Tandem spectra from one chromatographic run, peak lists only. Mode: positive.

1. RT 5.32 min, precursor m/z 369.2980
{369.2991, 100%; 352.3078, 5%; 349.2991, 7%; 324.3300, 13%; 310.2165, 6%; 293.1196, 8%; 155.0137, 6%; 101.0669, 7%}

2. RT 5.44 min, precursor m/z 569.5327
{569.5311, 100%; 567.5872, 2%; 567.4653, 3%; 567.4225, 3%; 566.5668, 4%; 566.4486, 3%; 565.3529, 2%; 555.4572, 2%; 552.5280, 2%; 551.5108, 4%; 535.3415, 9%; 533.3195, 3%; 333.2390, 4%; 318.2469, 2%; 317.2528, 7%; 283.2975, 2%; 282.2824, 3%; 254.2352, 2%; 247.1329, 2%; 197.0167, 2%; 155.1241, 2%; 113.0746, 2%}

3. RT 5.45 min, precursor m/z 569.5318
{569.5333, 100%; 567.1437, 4%; 566.5616, 9%; 552.4631, 6%; 551.8101, 7%; 551.5284, 7%; 535.3330, 9%; 531.4658, 6%; 509.2754, 5%; 408.3392, 8%; 331.3156, 5%; 310.3332, 6%; 309.3364, 5%; 299.3046, 9%; 285.1350, 5%; 284.2981, 5%; 283.2886, 11%; 282.2785, 8%; 254.8756, 4%; 213.0224, 5%; 153.1216, 5%; 149.1324, 4%}

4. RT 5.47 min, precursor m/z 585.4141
{585.4073, 100%; 583.3872, 19%; 583.2775, 15%; 569.4156, 7%; 558.0475, 11%; 539.2976, 8%; 522.2825, 16%; 516.2582, 9%; 513.4809, 8%; 509.3488, 9%; 495.3942, 11%; 449.3808, 8%; 402.2077, 7%; 363.2389, 9%; 362.2360, 15%; 361.2332, 89%; 361.1666, 7%; 337.3094, 8%; 328.7783, 7%; 306.0154, 9%; 299.1092, 9%; 199.1167, 8%}

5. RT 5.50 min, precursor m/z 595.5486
{595.5479, 100%; 593.4483, 18%; 593.2786, 15%; 578.5461, 22%; 577.5379, 18%; 575.4656, 44%; 557.4695, 28%; 557.3746, 13%; 535.3271, 18%; 505.3206, 13%; 494.2989, 12%; 459.3493, 13%; 393.1984, 15%; 391.1981, 18%; 389.3438, 17%; 330.2358, 13%; 323.2435, 13%; 275.1220, 13%; 222.0328, 12%; 213.1161, 14%; 181.1218, 17%; 139.1118, 13%}

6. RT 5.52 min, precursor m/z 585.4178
{585.4098, 68%; 583.4045, 11%; 581.2621, 11%; 567.3607, 13%; 558.0116, 20%; 549.3422, 11%; 525.4199, 12%; 523.4412, 14%; 510.4091, 19%; 502.9996, 12%; 428.7448, 11%; 422.3627, 11%; 411.0633, 12%; 362.2234, 13%; 361.2317, 100%; 299.1144, 13%; 287.1595, 13%; 277.2188, 11%; 256.2697, 16%; 216.9208, 13%; 121.1005, 12%; 109.1051, 21%}

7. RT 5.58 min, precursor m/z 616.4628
{614.4402, 48%; 613.4431, 93%; 540.0016, 100%; 517.3304, 34%; 501.3756, 37%; 497.2019, 41%; 477.9920, 47%; 473.3587, 34%; 457.9796, 36%; 415.9746, 45%; 402.3442, 34%; 393.9684, 50%; 339.2534, 53%; 311.9490, 66%; 310.9320, 32%; 309.9517, 54%; 287.1469, 41%; 257.0995, 32%; 243.9384, 36%; 227.9272, 35%; 186.9636, 43%; 80.9233, 44%}

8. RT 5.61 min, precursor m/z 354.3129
{354.3166, 40%; 332.3135, 34%; 331.3051, 100%; 315.2964, 14%; 313.2948, 19%; 297.3048, 9%; 295.8908, 8%; 295.2853, 9%; 259.8580, 9%; 258.8694, 8%; 248.2649, 8%; 245.2253, 7%; 227.1856, 7%; 198.0265, 8%; 145.1018, 10%; 141.1129, 13%; 136.0835, 11%; 129.0740, 10%; 117.0769, 9%; 115.0581, 11%; 114.0836, 7%; 113.0781, 15%}

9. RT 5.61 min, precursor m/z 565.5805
{563.4282, 100%; 563.3465, 20%; 526.7691, 14%; 519.2773, 18%; 495.4185, 13%; 403.3568, 14%; 392.3569, 16%; 359.1589, 13%; 339.2538, 68%; 329.3454, 22%; 327.3368, 45%; 311.3042, 19%; 310.3116, 89%; 309.3273, 15%; 309.2962, 14%; 300.3080, 15%; 299.3032, 34%; 299.1518, 14%; 285.2848, 15%; 282.2789, 60%; 281.2941, 44%; 217.0515, 15%}

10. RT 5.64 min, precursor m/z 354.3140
{333.3206, 5%; 332.3012, 13%; 331.3028, 100%; 330.1002, 6%; 322.2336, 5%; 313.2918, 29%; 295.2926, 9%; 181.2019, 9%; 147.0860, 14%; 132.0891, 5%; 131.0894, 25%; 127.0940, 8%; 113.0776, 12%; 112.1176, 7%; 103.0548, 11%; 101.0424, 8%; 101.0171, 6%; 100.0643, 6%; 99.0626, 17%; 89.0415, 5%; 79.0197, 11%; 77.0038, 10%}

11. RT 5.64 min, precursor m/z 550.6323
{550.6302, 100%; 548.3806, 11%; 547.4932, 10%; 534.3022, 8%; 529.4235, 8%; 526.9118, 7%; 515.3809, 13%; 515.0961, 7%; 503.3833, 8%; 496.4276, 8%; 493.3210, 20%; 419.3499, 8%; 382.7718, 9%; 380.8466, 9%; 353.2878, 7%; 309.1204, 12%; 303.0448, 9%; 272.1729, 8%; 253.0750, 8%; 209.1502, 8%; 151.1109, 7%; 125.0583, 7%}

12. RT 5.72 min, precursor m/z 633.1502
{633.1514, 100%; 631.4622, 3%; 618.3906, 2%; 447.1191, 3%; 436.7168, 3%; 374.0978, 5%; 373.1046, 8%; 372.1138, 4%; 358.0658, 7%; 357.0686, 10%; 356.0664, 6%; 355.0664, 4%; 343.0149, 3%; 341.0160, 2%; 300.0674, 4%; 281.0477, 2%; 269.0094, 2%; 268.0001, 2%; 225.0685, 5%; 223.0661, 6%; 211.0881, 2%; 80.9443, 4%}

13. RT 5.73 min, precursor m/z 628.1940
{625.0377, 26%; 465.4010, 12%; 445.1249, 46%; 373.1029, 32%; 372.1008, 45%; 371.7792, 15%; 371.1023, 88%; 358.0717, 13%; 357.0693, 29%; 356.0672, 19%; 355.0732, 93%; 333.2052, 12%; 299.0628, 30%; 298.0789, 17%; 297.0888, 41%; 286.0069, 12%; 285.0126, 31%; 281.0499, 30%; 227.0360, 12%; 225.0471, 24%; 223.0645, 100%; 207.0287, 20%}

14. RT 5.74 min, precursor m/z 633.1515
{633.1528, 100%; 597.4555, 2%; 567.2783, 2%; 479.9819, 2%; 447.1328, 2%; 431.0784, 3%; 430.0860, 2%; 377.1031, 3%; 374.1027, 5%; 373.1054, 6%; 371.0960, 3%; 357.0653, 8%; 355.0704, 3%; 331.1082, 4%; 326.9713, 2%; 287.0042, 2%; 282.0583, 2%; 281.0510, 6%; 266.9992, 5%; 225.0440, 3%; 223.0691, 6%; 80.9499, 2%}

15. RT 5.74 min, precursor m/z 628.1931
{445.1116, 46%; 429.0819, 15%; 407.2992, 15%; 373.1058, 17%; 372.1027, 22%; 371.1019, 100%; 360.0317, 10%; 357.0665, 17%; 356.9567, 10%; 356.0706, 50%; 355.0631, 59%; 350.9502, 11%; 343.1048, 21%; 299.0598, 44%; 297.0897, 29%; 285.0143, 18%; 282.0526, 18%; 281.0486, 19%; 241.1084, 12%; 225.0567, 22%; 224.0625, 12%; 223.0641, 67%}

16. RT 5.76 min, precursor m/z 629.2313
{627.4634, 10%; 591.4003, 6%; 564.2040, 5%; 531.3593, 6%; 453.2126, 5%; 422.7158, 5%; 378.2458, 7%; 373.1031, 8%; 372.0987, 11%; 371.0994, 7%; 356.0678, 8%; 345.0975, 6%; 344.1074, 12%; 343.2749, 7%; 343.1049, 38%; 332.1029, 19%; 331.1023, 100%; 313.0909, 6%; 299.0591, 7%; 225.0458, 7%; 223.0597, 9%; 82.9420, 6%}

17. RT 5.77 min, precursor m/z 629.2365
{629.2368, 57%; 627.4495, 10%; 627.3062, 6%; 627.2357, 6%; 626.6116, 6%; 590.2024, 6%; 577.1462, 7%; 462.1588, 7%; 420.5046, 6%; 400.1407, 6%; 364.1779, 6%; 345.1091, 14%; 344.1114, 17%; 343.1051, 61%; 332.1090, 39%; 331.1039, 100%; 299.1379, 9%; 267.1340, 8%; 181.1265, 5%; 171.0147, 7%; 153.0041, 7%; 149.0596, 7%}

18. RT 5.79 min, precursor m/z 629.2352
{629.2270, 45%; 626.0317, 7%; 612.4256, 5%; 533.2199, 6%; 463.8737, 6%; 392.3152, 6%; 385.7951, 6%; 373.0909, 5%; 372.1045, 9%; 357.0793, 6%; 345.0856, 5%; 344.1076, 11%; 343.1006, 48%; 332.1088, 27%; 331.1029, 100%; 318.2298, 8%; 301.0728, 6%; 269.1320, 5%; 252.0027, 7%; 181.0892, 7%; 175.1477, 6%; 138.0101, 6%}

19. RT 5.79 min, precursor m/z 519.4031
{519.3973, 53%; 517.3891, 37%; 516.4002, 7%; 516.3629, 7%; 476.4257, 8%; 467.4008, 8%; 438.9813, 8%; 437.8996, 6%; 405.3840, 7%; 402.3091, 7%; 377.2662, 19%; 361.3125, 9%; 329.2786, 7%; 303.2254, 19%; 259.2520, 6%; 245.2293, 6%; 245.1499, 7%; 240.1673, 14%; 239.1634, 100%; 237.1441, 7%; 161.1336, 9%; 95.0845, 6%}

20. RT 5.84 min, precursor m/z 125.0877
{125.0874, 100%; 116.9710, 12%; 115.9615, 34%; 83.0585, 40%}

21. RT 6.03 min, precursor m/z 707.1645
{707.1678, 100%; 658.0015, 2%; 572.3752, 2%; 570.6474, 2%; 479.1450, 2%; 445.1245, 3%; 422.7409, 3%; 373.1046, 8%; 367.1792, 2%; 356.0745, 4%; 354.9055, 2%; 343.0209, 3%; 305.8586, 2%; 299.0632, 6%; 286.0076, 2%; 275.9614, 2%; 263.0182, 2%; 257.9467, 2%; 245.1570, 2%; 240.7938, 2%; 223.0676, 6%; 192.0030, 2%}

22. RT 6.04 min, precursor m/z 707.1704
{707.1680, 100%; 703.5364, 2%; 644.0009, 2%; 637.0135, 2%; 536.9535, 2%; 449.1320, 3%; 446.1226, 4%; 431.0853, 3%; 430.0897, 2%; 373.1042, 2%; 372.8159, 2%; 372.1101, 3%; 360.0303, 2%; 359.0218, 2%; 358.0676, 3%; 357.0664, 6%; 355.0741, 2%; 281.0565, 2%; 265.0271, 2%; 223.0675, 3%; 208.9710, 2%; 168.0529, 1%}

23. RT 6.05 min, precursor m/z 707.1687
{707.1656, 100%; 705.4896, 2%; 592.5184, 2%; 504.4543, 2%; 447.1168, 3%; 431.0935, 3%; 430.0944, 2%; 429.1174, 3%; 387.1513, 3%; 375.0964, 3%; 373.1030, 10%; 372.1082, 2%; 371.1082, 3%; 357.0692, 3%; 356.0803, 2%; 355.0696, 4%; 318.0164, 2%; 249.1760, 2%; 224.0622, 2%; 223.1119, 2%; 200.8619, 2%; 190.9019, 3%}

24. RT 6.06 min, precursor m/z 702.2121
{519.1355, 24%; 446.1192, 33%; 445.1154, 39%; 431.0764, 28%; 430.1077, 24%; 429.0928, 84%; 373.0941, 23%; 372.0994, 63%; 371.1052, 100%; 359.0295, 49%; 357.0733, 35%; 356.0663, 99%; 355.0687, 68%; 342.0273, 35%; 341.0194, 22%; 301.0591, 32%; 282.0565, 27%; 281.0474, 38%; 267.0011, 22%; 225.0447, 43%; 224.0678, 32%; 149.0481, 30%}

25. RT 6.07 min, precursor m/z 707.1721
{707.1686, 100%; 703.5176, 3%; 663.4609, 4%; 638.8835, 3%; 586.7534, 3%; 552.3323, 3%; 507.8845, 3%; 507.4663, 3%; 475.7179, 3%; 430.0765, 3%; 419.9744, 3%; 373.1041, 4%; 372.0949, 4%; 371.1040, 3%; 358.0667, 3%; 357.0660, 3%; 356.0722, 5%; 340.9588, 3%; 297.0835, 3%; 284.8130, 6%; 184.8917, 4%; 149.0417, 3%}

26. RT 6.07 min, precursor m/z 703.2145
{688.4557, 20%; 559.5148, 20%; 530.9867, 22%; 528.7679, 20%; 446.1207, 36%; 445.1258, 28%; 430.0822, 25%; 429.0913, 43%; 373.1023, 27%; 372.1143, 20%; 371.0975, 53%; 361.0146, 22%; 356.0650, 41%; 355.0682, 100%; 302.8022, 23%; 297.0988, 38%; 292.9246, 19%; 285.0061, 36%; 266.9975, 22%; 223.0663, 78%; 218.9213, 28%; 138.9100, 22%}

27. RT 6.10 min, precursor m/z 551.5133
{551.5125, 100%; 537.5332, 19%; 481.6957, 24%; 478.8580, 20%; 434.3576, 28%; 415.9679, 21%; 392.1993, 26%; 382.0764, 28%; 370.7982, 29%; 330.8658, 16%; 330.2185, 16%; 313.2878, 19%; 309.3215, 24%; 298.3485, 35%; 296.2597, 57%; 282.2760, 68%; 242.8495, 17%; 216.1050, 23%; 197.0589, 19%; 190.9023, 24%; 149.1355, 25%; 80.9492, 17%}

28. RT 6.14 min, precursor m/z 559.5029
{557.3682, 36%; 521.3559, 100%; 512.1545, 34%; 501.2284, 37%; 462.6931, 44%; 449.3767, 29%; 444.0485, 32%; 408.7731, 27%; 376.0732, 29%; 345.9802, 38%; 343.7632, 36%; 302.0268, 34%; 301.9910, 38%; 269.2852, 34%; 249.9854, 35%; 216.9288, 35%; 205.9175, 38%; 136.0473, 31%; 123.0436, 35%; 119.9606, 44%; 99.9835, 30%; 82.9439, 26%}

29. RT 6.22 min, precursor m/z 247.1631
{247.1667, 27%; 235.8955, 6%; 230.1406, 6%; 206.1389, 20%; 170.9848, 6%; 165.1175, 6%; 148.0898, 15%; 135.9682, 3%; 125.0878, 19%; 124.0860, 100%; 80.9468, 3%}

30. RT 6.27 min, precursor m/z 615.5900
{612.9224, 61%; 612.4207, 59%; 612.3521, 65%; 576.9571, 61%; 570.6462, 53%; 533.8779, 65%; 468.4180, 69%; 448.0509, 59%; 447.1231, 61%; 435.3865, 69%; 421.2820, 63%; 413.1782, 55%; 364.9211, 51%; 353.7993, 59%; 350.8809, 100%; 340.7822, 55%; 306.0986, 51%; 305.1611, 73%; 281.8488, 51%; 281.0446, 53%; 184.8893, 82%; 132.9901, 69%}

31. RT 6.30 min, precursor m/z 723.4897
{687.4424, 9%; 686.4438, 37%; 685.4361, 100%; 664.4501, 6%; 663.4553, 16%; 607.3866, 6%; 551.3311, 7%; 495.2700, 3%}

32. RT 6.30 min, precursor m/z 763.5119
{761.5493, 14%; 752.2606, 10%; 688.3478, 13%; 648.7819, 10%; 628.6487, 14%; 593.5115, 9%; 536.6508, 9%; 533.4858, 15%; 515.7271, 10%; 492.8213, 9%; 486.9089, 14%; 454.9739, 12%; 432.1390, 14%; 373.2325, 11%; 334.2122, 9%; 309.9033, 9%; 308.0691, 9%; 251.1457, 10%; 186.9968, 9%; 140.9049, 14%; 102.0739, 25%; 101.0701, 100%}

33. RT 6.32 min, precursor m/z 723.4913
{687.4485, 6%; 686.4407, 36%; 685.4352, 100%; 664.4492, 5%; 663.4493, 15%; 607.3876, 6%; 551.3323, 4%; 495.2664, 5%}

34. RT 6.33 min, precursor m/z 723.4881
{686.4394, 28%; 685.4366, 100%; 664.4528, 5%; 663.4519, 11%; 607.3923, 8%; 551.3299, 5%; 495.2672, 4%}

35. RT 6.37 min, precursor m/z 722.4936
{686.4420, 32%; 685.4341, 100%; 665.4515, 4%; 664.4625, 10%; 663.4571, 23%; 608.3812, 3%; 607.3882, 5%; 551.3267, 8%; 496.2602, 3%}

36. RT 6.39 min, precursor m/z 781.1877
{781.1894, 100%; 779.5578, 5%; 663.4468, 5%; 445.1079, 5%; 443.0002, 4%; 410.7652, 4%; 373.0964, 10%; 372.1017, 7%; 371.1059, 11%; 366.9710, 4%; 361.0136, 4%; 357.0682, 10%; 356.0692, 4%; 355.0673, 9%; 315.2018, 4%; 301.0624, 5%; 300.0636, 5%; 238.9922, 4%; 223.0649, 5%; 207.0267, 5%; 124.1007, 5%; 116.1082, 4%}

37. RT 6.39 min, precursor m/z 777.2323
{519.1422, 13%; 447.1238, 17%; 446.1236, 23%; 430.0856, 19%; 429.0909, 58%; 415.8481, 18%; 373.0873, 25%; 372.1034, 28%; 371.1029, 100%; 360.0285, 22%; 359.0275, 21%; 357.0622, 14%; 356.0824, 25%; 355.0697, 46%; 341.0203, 32%; 300.0552, 17%; 299.0661, 33%; 282.0503, 14%; 281.0515, 36%; 263.1409, 14%; 224.0704, 44%; 223.0651, 29%}

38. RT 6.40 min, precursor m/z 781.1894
{781.1851, 100%; 521.1312, 2%; 504.1158, 3%; 447.1185, 5%; 446.1237, 2%; 445.1237, 4%; 430.0861, 3%; 373.1023, 6%; 372.1057, 8%; 371.0987, 3%; 361.0226, 2%; 357.0691, 3%; 356.0703, 4%; 355.0684, 3%; 301.0587, 2%; 299.0615, 4%; 298.0820, 2%; 297.0927, 3%; 283.0411, 3%; 256.8149, 3%; 224.0659, 4%; 124.0834, 2%}

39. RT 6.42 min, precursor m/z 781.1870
{781.1882, 100%; 557.0378, 3%; 447.1123, 3%; 446.1261, 8%; 445.1261, 4%; 431.0914, 6%; 381.2869, 3%; 374.1039, 4%; 373.0986, 6%; 372.1325, 3%; 372.0976, 11%; 371.0945, 3%; 361.0261, 5%; 357.0752, 4%; 356.0709, 5%; 355.0744, 9%; 310.1458, 3%; 301.0626, 4%; 300.0638, 3%; 299.0562, 5%; 282.0500, 3%; 223.0626, 6%}

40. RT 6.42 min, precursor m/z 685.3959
{681.5651, 51%; 593.0248, 44%; 592.6327, 100%; 571.2676, 58%; 560.4674, 38%; 558.1368, 43%; 539.7726, 35%; 537.2806, 44%; 533.3940, 38%; 532.9872, 39%; 520.1234, 43%; 516.6552, 39%; 515.0896, 44%; 467.2934, 38%; 458.9337, 36%; 450.9631, 37%; 423.9783, 42%; 374.8214, 54%; 353.2673, 37%; 306.9509, 44%; 242.8472, 39%; 156.9885, 61%}

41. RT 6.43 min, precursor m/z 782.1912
{782.1838, 100%; 769.3580, 7%; 663.4305, 8%; 552.3589, 8%; 448.1199, 7%; 437.1982, 8%; 430.0886, 9%; 430.0370, 10%; 376.0786, 7%; 373.0968, 15%; 372.0964, 11%; 371.1025, 18%; 367.2489, 8%; 357.0637, 15%; 297.0772, 8%; 282.9770, 10%; 281.0622, 16%; 203.0625, 8%; 189.0113, 9%; 153.9360, 10%; 137.0125, 8%; 124.0885, 7%}

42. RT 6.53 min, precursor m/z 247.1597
{235.9037, 8%; 218.0007, 4%; 206.1451, 13%; 205.8734, 3%; 189.1119, 21%; 181.9677, 5%; 148.0868, 5%; 125.0905, 23%; 124.0860, 100%; 121.0109, 5%; 80.9465, 17%}

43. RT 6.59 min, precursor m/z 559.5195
{559.5189, 100%; 557.4347, 13%; 516.1790, 7%; 513.7220, 10%; 512.4010, 16%; 500.4485, 8%; 484.2112, 14%; 465.9370, 7%; 391.6688, 9%; 355.7592, 9%; 342.7685, 11%; 339.1565, 9%; 297.8467, 8%; 274.8617, 10%; 267.1205, 11%; 266.1741, 9%; 257.9725, 9%; 243.0644, 12%; 213.0260, 10%; 190.9000, 7%; 175.0382, 9%; 82.9427, 16%}

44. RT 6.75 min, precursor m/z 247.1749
{235.9047, 3%; 206.1401, 6%; 188.0866, 3%; 185.8970, 10%; 151.0995, 4%; 148.0876, 24%; 126.0928, 6%; 124.0866, 100%; 112.8832, 6%; 80.9468, 12%}

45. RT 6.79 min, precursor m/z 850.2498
{815.2258, 8%; 520.1541, 9%; 503.1997, 10%; 447.1223, 12%; 446.1338, 21%; 445.1218, 33%; 430.0961, 19%; 429.0927, 29%; 415.0239, 9%; 373.0958, 19%; 372.0964, 18%; 371.1045, 79%; 359.0252, 15%; 356.0650, 23%; 355.0703, 100%; 300.0596, 12%; 299.0584, 24%; 284.9294, 8%; 281.0495, 19%; 240.0974, 8%; 208.8918, 8%; 142.0467, 8%}

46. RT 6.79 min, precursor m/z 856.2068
{856.2086, 100%; 854.3792, 17%; 650.3876, 15%; 641.4885, 14%; 620.9602, 14%; 454.6735, 14%; 430.0934, 20%; 389.1215, 13%; 373.0971, 41%; 360.0276, 22%; 359.0734, 13%; 357.0657, 34%; 355.0642, 33%; 344.0132, 15%; 343.0165, 13%; 299.0778, 22%; 269.9930, 12%; 240.8484, 14%; 225.0404, 12%; 187.9937, 15%; 176.0067, 14%; 80.9485, 20%}

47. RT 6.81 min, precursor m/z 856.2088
{856.2063, 100%; 693.4313, 6%; 646.1400, 6%; 593.7300, 7%; 524.6934, 7%; 521.1372, 6%; 505.0894, 7%; 447.1178, 6%; 432.0926, 8%; 373.1015, 7%; 359.0712, 8%; 357.0662, 20%; 356.0673, 18%; 355.0778, 13%; 344.0213, 6%; 342.0181, 7%; 300.9580, 6%; 285.0195, 9%; 279.0521, 6%; 223.0596, 18%; 198.8589, 6%; 147.0694, 6%}

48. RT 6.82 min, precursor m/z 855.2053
{855.2069, 100%; 851.4943, 5%; 841.9297, 5%; 817.2388, 4%; 774.2960, 4%; 685.5147, 4%; 447.0518, 5%; 445.1256, 12%; 431.0872, 5%; 430.0936, 6%; 429.0867, 7%; 416.0487, 4%; 415.9829, 4%; 413.1275, 4%; 374.1187, 5%; 373.1015, 12%; 372.1054, 5%; 371.1041, 10%; 357.0685, 6%; 356.0741, 6%; 355.0729, 19%; 167.0535, 5%}

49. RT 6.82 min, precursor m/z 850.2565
{847.6274, 14%; 824.9963, 14%; 446.1074, 25%; 445.2115, 14%; 445.1240, 24%; 429.0851, 24%; 426.7707, 17%; 373.1052, 40%; 372.0975, 20%; 371.1012, 100%; 369.1296, 18%; 360.0334, 26%; 357.0549, 15%; 356.0708, 56%; 355.0726, 87%; 300.0652, 20%; 297.0910, 13%; 281.0527, 20%; 278.9969, 17%; 230.9723, 14%; 225.0422, 15%; 132.9855, 14%}

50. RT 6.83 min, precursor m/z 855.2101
{855.2096, 100%; 853.5692, 5%; 687.9597, 6%; 627.9904, 6%; 543.0189, 7%; 469.7542, 5%; 454.7820, 5%; 448.1069, 6%; 447.1468, 5%; 447.1172, 7%; 445.1274, 7%; 385.1791, 5%; 373.0901, 5%; 372.1086, 12%; 371.1044, 11%; 359.0222, 5%; 357.0656, 11%; 355.0643, 5%; 352.8031, 7%; 267.0166, 6%; 225.0658, 5%; 223.0613, 10%}

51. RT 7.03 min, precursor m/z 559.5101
{559.5177, 100%; 524.0031, 10%; 515.7747, 11%; 468.0146, 12%; 369.8057, 10%; 332.8277, 9%; 326.1594, 10%; 304.9084, 13%; 294.9380, 17%; 272.9776, 12%; 270.9776, 10%; 248.8665, 10%; 231.9662, 14%; 226.9485, 12%; 225.8645, 11%; 223.8831, 9%; 218.9162, 10%; 216.9274, 10%; 210.8887, 10%; 196.8493, 9%; 153.0874, 11%; 115.0383, 10%}

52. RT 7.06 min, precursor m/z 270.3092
{268.2499, 39%; 254.9697, 46%; 254.2477, 87%; 208.8779, 39%; 204.9921, 100%; 190.1174, 56%; 187.2386, 70%}

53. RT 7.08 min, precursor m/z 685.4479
{658.0186, 54%; 644.8798, 66%; 644.0749, 54%; 578.9667, 51%; 551.3388, 44%; 518.0204, 57%; 412.8586, 52%; 399.7516, 44%; 382.9998, 98%; 382.9020, 61%; 369.7852, 52%; 327.1420, 70%; 309.8661, 46%; 282.9037, 72%; 226.9494, 67%; 223.8874, 56%; 218.9279, 100%; 216.9259, 44%; 214.9577, 79%; 198.8642, 57%; 195.0937, 52%; 144.0403, 49%}

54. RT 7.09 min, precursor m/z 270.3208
{254.1416, 66%; 213.0126, 88%; 202.9671, 54%; 158.1907, 78%; 135.0014, 59%; 82.9450, 51%; 80.9488, 100%}

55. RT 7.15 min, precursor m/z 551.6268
{551.6343, 100%; 549.6187, 6%; 517.4319, 5%; 501.1797, 5%; 492.2536, 5%; 433.2030, 6%; 420.0161, 7%; 354.9146, 7%; 350.1702, 8%; 336.2486, 6%; 321.9712, 6%; 305.1401, 6%; 286.8524, 10%; 265.1016, 6%; 261.9272, 7%; 243.1188, 6%; 235.0416, 5%; 217.0189, 5%; 216.9216, 9%; 208.1333, 5%; 82.9472, 5%; 80.9462, 13%}

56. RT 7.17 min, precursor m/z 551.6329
{551.6329, 100%; 548.5255, 9%; 538.3660, 8%; 527.0032, 9%; 519.3879, 7%; 510.9536, 8%; 436.8570, 7%; 422.9702, 7%; 416.7206, 7%; 387.0999, 6%; 367.1391, 8%; 325.0250, 11%; 298.3490, 6%; 283.8711, 7%; 216.9287, 13%; 209.1157, 6%; 198.8598, 8%; 189.0733, 7%; 178.9818, 7%; 170.9620, 8%; 90.9701, 7%; 80.9395, 6%}

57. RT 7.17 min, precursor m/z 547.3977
{545.3300, 57%; 486.2492, 41%; 466.5025, 41%; 410.9548, 40%; 371.8200, 43%; 356.1547, 51%; 331.9177, 47%; 316.8517, 50%; 305.1423, 96%; 286.0106, 46%; 278.0749, 53%; 274.8824, 44%; 230.8940, 38%; 222.8656, 40%; 218.9281, 38%; 216.9253, 100%; 204.9871, 38%; 196.8640, 50%; 193.0104, 38%; 191.0052, 49%; 113.1313, 47%; 90.9772, 47%}

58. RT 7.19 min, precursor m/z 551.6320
{551.6301, 100%; 549.8644, 7%; 549.6068, 7%; 518.1917, 6%; 505.3449, 9%; 503.9562, 8%; 431.8744, 8%; 372.7379, 11%; 367.9427, 11%; 360.9630, 6%; 320.9872, 8%; 306.1556, 10%; 304.9928, 17%; 284.9130, 7%; 284.3292, 7%; 281.8401, 10%; 266.8363, 7%; 216.9251, 37%; 204.0604, 7%; 196.9900, 11%; 152.1855, 9%; 150.0345, 8%}

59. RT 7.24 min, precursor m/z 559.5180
{559.5220, 100%; 557.5048, 6%; 557.4458, 8%; 521.3510, 8%; 459.1996, 7%; 402.8697, 6%; 393.1093, 10%; 392.9840, 7%; 384.7966, 6%; 364.7504, 7%; 331.2293, 7%; 328.9547, 8%; 321.0402, 8%; 296.0920, 7%; 276.9933, 9%; 256.2622, 8%; 254.8657, 6%; 223.0269, 7%; 190.9064, 10%; 161.0206, 9%; 156.0127, 7%; 107.9656, 9%}

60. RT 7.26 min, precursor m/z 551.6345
{551.6335, 100%; 548.6207, 15%; 526.3644, 8%; 517.1354, 7%; 384.8195, 8%; 382.7809, 8%; 354.8457, 6%; 351.8812, 8%; 348.9998, 8%; 343.7981, 7%; 323.1516, 10%; 313.3207, 8%; 309.1019, 8%; 298.3416, 9%; 289.0398, 7%; 286.8360, 8%; 260.8346, 8%; 258.8066, 6%; 198.8643, 9%; 193.0816, 7%; 101.0731, 9%; 80.9466, 13%}

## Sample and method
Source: Homo sapiens
MS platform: maXis
Preparation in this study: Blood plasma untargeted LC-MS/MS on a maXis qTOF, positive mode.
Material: blood plasma
Method: LC-MS/MS positive mode maXis
Clinical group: before antibiotics
Time: 005 min after dosing
Treatment: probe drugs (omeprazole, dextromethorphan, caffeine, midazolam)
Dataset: INN - Drug Metabolism Blood
